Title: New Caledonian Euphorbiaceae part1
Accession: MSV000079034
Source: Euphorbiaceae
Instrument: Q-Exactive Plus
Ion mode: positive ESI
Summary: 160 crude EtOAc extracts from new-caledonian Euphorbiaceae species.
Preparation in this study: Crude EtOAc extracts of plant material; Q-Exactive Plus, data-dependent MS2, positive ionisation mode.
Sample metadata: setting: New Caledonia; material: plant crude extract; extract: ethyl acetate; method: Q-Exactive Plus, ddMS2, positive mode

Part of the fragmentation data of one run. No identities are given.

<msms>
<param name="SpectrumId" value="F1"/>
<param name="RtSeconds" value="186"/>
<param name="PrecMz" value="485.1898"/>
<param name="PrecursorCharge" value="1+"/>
<masses>54.0378 114.0913 148.0364 317.0825 379.1251 485.1887</masses>
<heights>5 11 5 10 8 100</heights>
</msms>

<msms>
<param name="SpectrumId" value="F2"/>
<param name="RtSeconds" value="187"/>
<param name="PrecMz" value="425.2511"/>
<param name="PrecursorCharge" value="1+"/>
<masses>63.9234 63.9270 83.1112 114.0913 157.0383 425.2505</masses>
<heights>67 11 5 11 4 100</heights>
</msms>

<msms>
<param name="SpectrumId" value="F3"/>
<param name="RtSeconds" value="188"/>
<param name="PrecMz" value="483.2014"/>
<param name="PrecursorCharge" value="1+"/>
<masses>55.0779 71.9090 83.0497 105.0336 114.0915 151.0285 151.0414 208.9806 253.1210 299.2376 406.4196 447.1757</masses>
<heights>2 2 3 100 11 2 2 2 2 2 2 2</heights>
</msms>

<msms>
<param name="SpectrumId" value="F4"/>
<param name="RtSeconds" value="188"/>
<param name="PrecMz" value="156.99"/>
<masses>53.9397 70.9424 72.9376 73.9381 74.9380 78.9975 82.0656 84.0812 88.9528 92.9483 97.0079 106.9921 110.0713 113.9637 114.9662 115.9641 125.0025 126.9553 133.9500 133.9745 144.9659 151.9604</masses>
<heights>9 2 6 2 29 15 4 3 2 9 28 77 7 5 4 100 100 10 5 21 4 2</heights>
</msms>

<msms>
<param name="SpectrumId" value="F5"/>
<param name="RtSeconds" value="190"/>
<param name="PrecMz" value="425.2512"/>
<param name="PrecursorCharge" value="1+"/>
<masses>64.0017 64.0055 114.0915 145.1848 175.1106 194.0319 425.2506</masses>
<heights>34 4 5 3 3 3 100</heights>
</msms>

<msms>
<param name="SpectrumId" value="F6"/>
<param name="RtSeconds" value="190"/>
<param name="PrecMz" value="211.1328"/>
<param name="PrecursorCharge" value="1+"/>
<masses>55.0184 67.0548 69.0704 79.0547 81.0703 83.0859 91.0545 93.0700 95.0858 97.0650 105.0700 107.0857 109.0650 119.0855 121.1012 123.1168 129.0696 133.1009 147.1165 157.1009 165.1268 175.1118</masses>
<heights>14 36 24 19 100 17 42 21 19 27 55 24 21 59 35 49 15 15 100 42 21 27</heights>
</msms>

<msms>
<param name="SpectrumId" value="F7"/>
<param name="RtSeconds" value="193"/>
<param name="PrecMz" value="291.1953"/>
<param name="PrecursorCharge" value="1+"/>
<masses>55.0548 67.0546 79.0546 81.0702 83.0495 93.0702 95.0857 105.0700 107.0492 107.0857 109.0649 117.0696 119.0857 121.0648 121.1013 131.0854 135.0802 145.1012 147.0803 149.0954 161.0957 291.1947</masses>
<heights>32 31 40 75 41 44 45 36 64 58 37 30 43 29 34 32 100 29 36 51 31 79</heights>
</msms>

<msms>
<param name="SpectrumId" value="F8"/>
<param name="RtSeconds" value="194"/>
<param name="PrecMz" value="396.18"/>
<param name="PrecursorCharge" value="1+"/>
<masses>57.0705 63.9441 85.0651 96.0809 98.0966 99.0999 114.0914 182.1537 183.1566 294.0896 311.1167 312.1195 313.1146</masses>
<heights>2 5 1 2 100 8 1 15 3 2 41 12 3</heights>
</msms>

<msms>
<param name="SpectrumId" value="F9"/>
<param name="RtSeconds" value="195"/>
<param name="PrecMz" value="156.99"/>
<masses>53.9397 72.9376 73.9381 74.9380 78.9974 82.0653 84.0811 88.9529 92.9483 97.0078 105.9553 106.9920 110.0713 113.9637 114.9653 115.9641 125.0024 126.9553 133.9499 133.9744 144.9660 151.9602</masses>
<heights>7 5 2 31 12 4 4 2 10 29 2 70 6 5 4 100 98 11 6 21 3 2</heights>
</msms>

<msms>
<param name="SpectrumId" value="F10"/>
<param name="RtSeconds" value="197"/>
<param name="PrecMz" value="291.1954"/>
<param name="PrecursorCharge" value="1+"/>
<masses>55.0548 57.0341 67.0548 79.0545 81.0703 93.0703 95.0858 97.1014 105.0700 107.0491 107.0858 109.0651 109.1015 119.0856 121.0645 131.0852 135.0803 145.1010 147.0800 149.0959 273.1857 291.1950</masses>
<heights>34 56 44 42 60 37 44 33 47 32 54 45 33 57 44 36 94 48 40 35 43 100</heights>
</msms>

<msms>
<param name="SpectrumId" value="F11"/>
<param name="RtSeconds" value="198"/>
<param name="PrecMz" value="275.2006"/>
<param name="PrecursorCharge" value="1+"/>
<masses>55.0549 67.0548 69.0704 79.0547 81.0704 83.0859 91.0546 93.0701 95.0859 105.0701 107.0856 109.1015 119.0855 121.1010 131.0855 133.1012 145.1011 147.1167 149.0959 159.1167 161.1322 275.2002</masses>
<heights>25 26 24 27 43 18 45 33 29 85 38 19 72 26 28 99 33 63 23 27 20 100</heights>
</msms>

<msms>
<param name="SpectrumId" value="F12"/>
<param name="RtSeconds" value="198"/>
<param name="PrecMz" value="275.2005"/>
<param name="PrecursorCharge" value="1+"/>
<masses>55.0549 67.0549 69.0704 79.0547 81.0704 91.0546 93.0702 95.0859 105.0701 107.0857 109.1013 119.0856 121.1012 131.0854 133.1011 134.1048 145.1009 147.1167 149.0960 159.1168 161.1322 275.2001</masses>
<heights>24 28 23 27 42 48 39 35 86 42 22 78 27 23 100 18 33 69 20 26 20 89</heights>
</msms>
